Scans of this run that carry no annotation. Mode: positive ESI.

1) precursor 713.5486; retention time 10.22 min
[713.5515,37.5]
[661.9019,7.1]
[575.4970,7.3]
[519.3575,8.8]
[475.3704,7.2]
[434.3163,39.5]
[433.3096,100.0]
[366.2017,9.4]
[203.1919,7.6]
[192.1574,8.4]

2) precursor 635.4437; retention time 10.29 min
[635.4481,100.0]
[633.5028,12.6]
[430.2850,9.4]
[381.2045,15.2]
[287.1674,11.9]
[280.0259,9.4]
[243.1421,32.8]
[243.1176,11.7]
[190.9024,11.1]
[167.0892,21.6]

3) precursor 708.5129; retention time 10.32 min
[665.4655,15.4]
[664.4543,25.8]
[663.4507,65.8]
[608.3938,44.6]
[607.3890,78.4]
[553.3330,11.7]
[552.3317,27.5]
[551.3300,100.0]
[496.2709,46.8]
[495.2660,94.3]

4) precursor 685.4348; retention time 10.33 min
[685.4332,100.0]
[496.2856,0.5]

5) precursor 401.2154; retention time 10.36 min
[354.6753,16.5]
[354.1752,11.1]
[353.6753,42.1]
[353.1840,26.1]
[352.6797,100.0]
[326.1508,6.2]
[325.6567,6.4]
[264.0959,6.6]
[246.0872,5.8]
[192.1472,8.8]

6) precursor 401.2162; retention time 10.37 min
[397.9785,10.5]
[354.1736,22.1]
[353.6779,63.9]
[353.1778,36.8]
[352.6776,100.0]
[329.9830,15.8]
[274.1024,10.3]
[266.0960,10.3]
[248.0675,10.2]
[148.1194,8.3]

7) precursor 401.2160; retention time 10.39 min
[368.9955,19.9]
[354.1713,66.8]
[353.6683,22.2]
[353.1806,60.2]
[352.6735,100.0]
[325.1424,23.8]
[318.9911,19.7]
[246.1024,18.1]
[147.1197,19.2]
[115.9635,30.7]

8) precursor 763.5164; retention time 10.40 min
[622.4968,12.4]
[621.4896,49.0]
[600.4993,14.7]
[599.4990,18.5]
[582.9706,12.0]
[164.0091,64.2]
[120.9641,14.1]
[107.0841,11.5]
[101.0697,100.0]
[98.9147,11.2]

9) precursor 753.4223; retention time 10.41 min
[687.4400,23.3]
[686.4308,35.4]
[685.4289,100.0]
[607.3867,27.4]
[551.3419,13.7]
[495.2740,13.0]
[439.1964,18.7]
[389.0894,14.2]
[328.0009,11.8]
[181.1281,12.0]

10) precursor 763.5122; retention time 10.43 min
[763.5090,39.1]
[761.5695,17.6]
[719.4619,16.4]
[621.4863,83.6]
[599.5013,44.6]
[394.9744,16.9]
[171.1185,20.4]
[164.0072,61.8]
[120.9608,15.0]
[101.0710,100.0]

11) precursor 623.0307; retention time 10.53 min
[623.0334,72.8]
[558.0214,20.1]
[540.0046,100.0]
[477.9897,62.0]
[475.9982,20.0]
[455.9827,18.8]
[415.9719,17.7]
[395.9602,14.3]
[393.9688,32.7]
[352.9477,13.2]

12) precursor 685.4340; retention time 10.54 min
[685.4361,100.0]
[682.2783,3.6]
[663.1213,2.6]
[617.5125,9.3]
[616.5023,34.9]
[615.4973,57.8]
[551.3223,2.4]
[401.3499,2.5]
[400.3154,2.8]
[325.2087,6.1]

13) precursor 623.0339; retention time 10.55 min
[623.0324,90.3]
[558.0120,39.5]
[540.0060,100.0]
[477.9905,35.0]
[475.9921,9.1]
[455.9839,14.3]
[413.9747,13.5]
[393.9684,9.9]
[353.9626,8.9]
[168.0015,8.4]

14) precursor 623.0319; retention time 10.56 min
[623.0309,75.6]
[558.0182,25.9]
[540.0048,100.0]
[478.9890,7.0]
[477.9864,16.2]
[475.9881,19.2]
[455.9805,17.8]
[415.9663,11.4]
[393.9677,16.2]
[331.9497,18.5]

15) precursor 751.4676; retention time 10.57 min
[749.2710,24.9]
[748.9544,12.3]
[709.4874,11.3]
[617.5043,18.6]
[616.5117,11.9]
[616.4623,16.9]
[615.4929,100.0]
[367.1403,12.2]
[327.2173,15.9]
[175.0004,13.2]

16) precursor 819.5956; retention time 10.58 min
[819.5991,100.0]
[817.5938,26.0]
[817.5594,31.6]
[817.0998,8.7]
[707.4582,12.2]
[647.5457,8.5]
[525.1008,10.3]
[512.9448,8.5]
[463.2838,10.5]
[198.0412,9.4]

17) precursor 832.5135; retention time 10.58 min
[717.4357,84.1]
[554.2979,100.0]
[523.3737,72.9]
[440.2831,79.4]
[439.2292,86.9]
[341.2529,72.9]
[325.2111,73.8]
[240.0175,67.3]
[236.9595,68.2]
[155.1205,69.1]

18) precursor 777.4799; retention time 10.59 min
[775.0562,6.2]
[642.5178,19.9]
[641.5119,47.5]
[637.4502,4.4]
[429.0836,3.9]
[415.2211,5.2]
[335.1792,4.7]
[221.0917,5.5]
[184.0732,100.0]
[167.9925,4.2]

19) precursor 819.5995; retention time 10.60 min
[819.6050,100.0]
[817.5760,31.0]
[817.4698,8.4]
[757.6785,11.5]
[751.6753,10.1]
[706.4809,16.2]
[631.3768,8.6]
[344.1846,9.7]
[337.0939,8.9]
[259.0569,8.9]

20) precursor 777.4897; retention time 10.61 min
[773.6080,3.7]
[642.5294,18.3]
[641.5167,30.3]
[620.5730,3.9]
[518.3166,4.5]
[393.4409,5.9]
[274.8584,3.9]
[185.0871,4.6]
[184.0748,100.0]
[146.9819,4.2]

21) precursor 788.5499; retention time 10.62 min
[785.5186,36.9]
[784.4947,19.4]
[577.5182,17.9]
[576.5074,25.8]
[575.5030,100.0]
[325.2028,23.0]
[184.0729,46.6]
[175.1518,15.1]
[116.0708,16.8]
[109.1060,20.3]

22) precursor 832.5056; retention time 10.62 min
[832.5097,100.0]
[829.4952,8.2]
[718.4707,8.6]
[605.3472,13.6]
[575.5046,9.2]
[552.2651,18.8]
[345.0084,8.1]
[236.0292,21.0]
[209.0026,11.6]
[173.0804,9.8]

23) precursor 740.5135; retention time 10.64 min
[675.2668,13.4]
[615.4847,13.3]
[600.5048,51.8]
[599.5026,100.0]
[408.3307,16.9]
[306.2758,26.4]
[259.2402,13.9]
[242.1375,23.5]
[187.1483,12.8]
[117.9660,16.2]

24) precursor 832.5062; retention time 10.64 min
[832.5107,100.0]
[787.5536,11.4]
[576.2670,19.0]
[439.2168,19.5]
[432.6501,14.7]
[258.0111,26.9]
[247.0556,12.9]
[236.0282,14.8]
[156.1253,10.8]
[129.0670,10.3]

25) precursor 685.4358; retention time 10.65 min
[685.4353,100.0]
[683.4142,9.3]
[616.4999,35.5]
[615.4963,97.0]
[543.2682,7.0]
[437.3013,10.9]
[385.2845,8.3]
[261.9881,8.9]
[197.9717,7.0]
[195.1761,8.4]

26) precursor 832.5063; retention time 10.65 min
[832.5043,100.0]
[729.0289,11.7]
[577.2501,15.5]
[576.2772,15.2]
[439.2338,19.8]
[355.2022,12.7]
[334.2088,12.4]
[325.3145,12.4]
[300.0679,15.5]
[299.0707,15.9]

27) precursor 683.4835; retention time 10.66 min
[681.8379,6.2]
[681.2635,9.7]
[616.4939,28.1]
[615.4897,100.0]
[521.0764,5.2]
[517.4832,5.3]
[313.2797,8.2]
[285.1252,5.8]
[279.2022,6.0]
[158.9862,5.2]

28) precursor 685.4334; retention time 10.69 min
[685.4365,100.0]
[683.5607,6.6]
[617.5001,6.5]
[616.4958,16.4]
[615.4895,31.7]
[615.4340,7.4]
[539.0343,5.6]
[379.1685,8.4]
[359.2492,6.0]
[119.0888,12.3]

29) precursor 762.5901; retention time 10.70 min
[762.5818,100.0]
[652.4698,14.1]
[651.4583,23.6]
[650.4478,17.4]
[622.4824,15.5]
[621.4814,31.9]
[604.4454,15.1]
[380.2026,18.2]
[164.0095,42.2]
[101.0741,18.2]

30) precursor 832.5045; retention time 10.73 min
[832.5038,100.0]
[828.1445,17.6]
[722.4825,18.2]
[439.2200,63.2]
[417.0385,17.2]
[384.9846,17.2]
[377.1707,21.9]
[299.0496,20.0]
[281.0542,17.8]
[207.0311,31.2]

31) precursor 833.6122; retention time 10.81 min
[833.6118,100.0]
[831.6216,48.1]
[773.6076,17.1]
[721.4902,15.4]
[661.4568,13.5]
[401.0013,9.5]
[286.0978,13.3]
[285.0952,21.1]
[239.0980,16.4]
[236.0417,10.4]

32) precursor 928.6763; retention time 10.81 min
[926.6797,100.0]
[925.7114,60.0]
[858.5057,81.7]
[844.8938,73.0]
[843.6027,60.0]
[815.5621,93.9]
[756.5458,68.7]
[523.3066,92.1]
[433.1079,63.5]
[393.2242,72.2]

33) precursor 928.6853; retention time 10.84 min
[928.6765,100.0]
[762.5180,18.6]
[756.5536,21.3]
[719.4908,14.3]
[560.2943,14.5]
[330.0430,16.3]
[266.9718,15.4]
[173.0811,20.8]
[163.0021,15.9]
[145.0238,16.1]

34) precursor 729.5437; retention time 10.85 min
[729.5453,100.0]
[727.9651,26.0]
[726.6784,16.4]
[686.4373,32.2]
[685.5065,11.7]
[685.4425,29.2]
[660.4747,11.0]
[575.5056,10.0]
[542.8318,13.8]
[205.1303,11.4]

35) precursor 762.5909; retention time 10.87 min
[762.5922,100.0]
[719.4918,21.2]
[651.4649,37.3]
[650.4605,29.3]
[621.4890,44.1]
[599.5035,45.8]
[457.2420,19.5]
[344.1815,20.6]
[278.9027,19.7]
[164.0108,53.7]

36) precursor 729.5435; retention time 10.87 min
[729.5486,100.0]
[728.0251,11.8]
[727.9720,17.4]
[727.5416,12.4]
[727.4629,8.9]
[686.4679,12.1]
[685.4332,12.1]
[565.4284,8.9]
[345.2498,10.5]
[310.9679,8.7]

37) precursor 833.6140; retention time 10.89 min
[833.6156,100.0]
[831.6305,20.8]
[831.5914,22.7]
[552.2646,18.1]
[297.1308,21.1]
[267.0832,78.8]
[258.0101,35.0]
[236.0257,24.0]
[221.0809,30.2]
[202.0807,16.6]

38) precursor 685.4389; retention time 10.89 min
[685.4348,100.0]
[682.2787,23.5]
[615.4844,16.9]
[589.2490,13.7]
[431.0085,13.9]
[405.0874,16.1]
[362.0089,16.5]
[360.0285,13.9]
[254.9815,12.9]
[239.0850,15.1]

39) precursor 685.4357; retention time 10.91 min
[685.4330,100.0]
[683.4551,12.6]
[636.2681,13.0]
[619.5458,14.9]
[603.4160,16.2]
[599.1443,12.4]
[531.1885,13.4]
[429.0575,14.1]
[266.9994,13.7]
[133.1000,15.1]

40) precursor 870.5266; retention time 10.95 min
[804.5453,63.2]
[802.5469,100.0]
[743.4531,56.2]
[628.2252,61.1]
[620.4728,74.3]
[619.4783,95.8]
[593.2679,59.0]
[540.1862,56.9]
[496.9655,60.4]
[226.9503,68.1]

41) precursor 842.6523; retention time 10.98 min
[842.6548,100.0]
[840.6328,46.2]
[774.4921,9.3]
[722.4276,13.4]
[709.4927,12.0]
[598.4858,9.6]
[485.8055,13.4]
[441.2279,9.7]
[236.0270,8.6]
[159.0049,8.9]

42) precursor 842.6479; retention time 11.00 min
[842.6487,100.0]
[840.7289,6.7]
[840.4721,7.6]
[731.5311,8.4]
[730.5106,7.7]
[618.4005,6.3]
[396.9710,6.5]
[363.2852,7.9]
[258.0123,7.1]
[236.0206,6.7]

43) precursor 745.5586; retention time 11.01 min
[745.5598,100.0]
[743.5721,8.5]
[743.5272,9.0]
[634.4354,14.5]
[633.4357,28.4]
[523.2968,4.8]
[522.3027,9.8]
[521.3059,12.7]
[353.2368,5.2]
[173.0772,4.9]

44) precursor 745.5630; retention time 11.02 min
[745.5635,100.0]
[743.5552,7.8]
[647.5153,4.1]
[635.4796,3.8]
[635.4351,4.4]
[634.4389,11.8]
[633.4409,12.6]
[521.2971,5.0]
[504.2716,5.6]
[407.0620,3.8]

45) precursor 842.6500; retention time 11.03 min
[842.6432,100.0]
[840.6315,12.9]
[760.0306,6.7]
[742.4447,5.8]
[734.5083,6.1]
[730.5185,13.5]
[505.0205,7.9]
[252.1262,5.8]
[236.0258,8.6]
[207.0552,7.1]

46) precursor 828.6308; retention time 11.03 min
[828.6290,61.3]
[575.4172,19.8]
[512.1584,8.4]
[392.2809,10.3]
[391.2833,100.0]
[391.2406,9.2]
[378.2761,9.4]
[349.2313,14.8]
[255.0352,9.7]
[207.1329,8.9]

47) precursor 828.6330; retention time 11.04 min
[741.4588,15.0]
[575.4288,29.6]
[552.2692,23.8]
[441.2598,13.4]
[392.2849,33.5]
[391.2787,100.0]
[389.4205,16.5]
[236.0310,21.0]
[156.1411,15.2]
[120.9514,16.8]

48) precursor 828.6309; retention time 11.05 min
[828.6312,83.0]
[481.2609,12.7]
[392.2841,18.0]
[391.2800,100.0]
[258.0038,13.6]
[239.9648,12.7]
[222.1573,24.1]
[207.1289,20.2]
[160.0297,14.6]
[97.0961,14.6]

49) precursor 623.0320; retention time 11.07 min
[623.0320,100.0]
[558.0224,85.8]
[540.0126,99.0]
[477.9710,22.6]
[475.9919,28.4]
[455.9807,37.0]
[415.9807,29.0]
[413.9825,25.7]
[393.9706,27.7]
[331.9527,28.6]

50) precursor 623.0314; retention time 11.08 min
[623.0337,100.0]
[558.0292,18.9]
[540.0029,65.4]
[477.9965,28.0]
[475.9890,25.7]
[455.9845,12.1]
[415.9760,17.5]
[393.9763,16.5]
[331.9554,16.8]
[212.9077,10.2]

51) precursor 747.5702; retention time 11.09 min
[747.5740,100.0]
[745.5552,16.3]
[744.5769,2.7]
[636.4553,6.7]
[635.4500,17.7]
[634.4380,3.2]
[633.4487,5.0]
[523.3191,4.0]
[521.3049,5.1]
[193.1625,2.5]

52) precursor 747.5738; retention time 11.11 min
[747.5715,100.0]
[745.5538,10.5]
[703.2773,2.4]
[636.4564,5.9]
[635.4495,18.6]
[634.4299,2.5]
[591.2740,3.1]
[523.3292,5.6]
[521.3282,3.9]
[411.2047,2.5]

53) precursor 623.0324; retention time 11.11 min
[623.0289,100.0]
[620.3544,13.3]
[558.0121,46.6]
[540.0094,65.0]
[478.9973,12.6]
[477.9854,30.0]
[415.9789,34.7]
[413.9784,15.4]
[353.9465,15.7]
[290.9291,13.4]

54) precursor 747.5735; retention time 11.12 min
[747.5746,100.0]
[745.5614,12.5]
[637.4413,2.9]
[636.4495,6.7]
[635.4453,13.7]
[634.4339,2.6]
[633.4254,7.0]
[523.3306,3.1]
[521.3208,3.0]
[505.3052,3.1]

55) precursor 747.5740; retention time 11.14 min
[747.5699,100.0]
[745.5536,25.0]
[707.4767,6.5]
[636.4591,10.3]
[635.4370,21.7]
[633.4368,14.4]
[606.5542,5.6]
[524.3141,5.6]
[523.3276,7.0]
[522.3025,8.1]

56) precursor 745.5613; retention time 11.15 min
[745.5575,100.0]
[635.4429,6.0]
[634.4313,9.3]
[633.4294,22.6]
[541.0197,4.1]
[522.3107,5.3]
[521.3077,5.5]
[357.1598,6.0]
[350.1597,3.9]
[184.0739,4.0]

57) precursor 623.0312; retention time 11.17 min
[623.0283,81.6]
[558.0217,16.0]
[541.0073,17.6]
[540.0070,100.0]
[477.9873,27.7]
[475.9857,23.1]
[455.9857,17.1]
[413.9774,19.3]
[393.9719,27.5]
[336.9653,13.1]

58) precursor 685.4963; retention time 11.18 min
[683.4344,11.7]
[618.5096,47.0]
[617.5137,100.0]
[599.4104,7.9]
[547.2776,6.9]
[328.2263,8.7]
[210.1168,11.0]
[191.1064,6.6]
[184.8605,7.6]
[129.9744,7.0]

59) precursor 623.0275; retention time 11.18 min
[623.0306,98.1]
[559.0208,13.2]
[558.0244,23.5]
[540.0026,100.0]
[478.9684,12.6]
[477.9890,35.1]
[393.9706,13.5]
[351.9575,13.1]
[331.9494,14.5]
[290.9179,14.1]

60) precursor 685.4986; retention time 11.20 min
[685.4891,13.0]
[645.5265,9.0]
[621.3810,9.1]
[618.5294,33.4]
[617.5029,100.0]
[568.4954,10.2]
[545.8762,12.8]
[416.9518,8.8]
[299.0583,9.3]
[252.2658,11.8]

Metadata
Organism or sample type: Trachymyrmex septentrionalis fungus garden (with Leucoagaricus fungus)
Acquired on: maXis
Study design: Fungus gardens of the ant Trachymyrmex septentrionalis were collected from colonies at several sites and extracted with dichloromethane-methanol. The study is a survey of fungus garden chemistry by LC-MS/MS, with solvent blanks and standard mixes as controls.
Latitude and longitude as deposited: 33.08 N, 81.77 W
Extract: dichloromethane-methanol 2:1
Health: healthy
Method: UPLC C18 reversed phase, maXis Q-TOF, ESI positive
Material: fungus garden
Setting: Georgia (colony collection site)
Project: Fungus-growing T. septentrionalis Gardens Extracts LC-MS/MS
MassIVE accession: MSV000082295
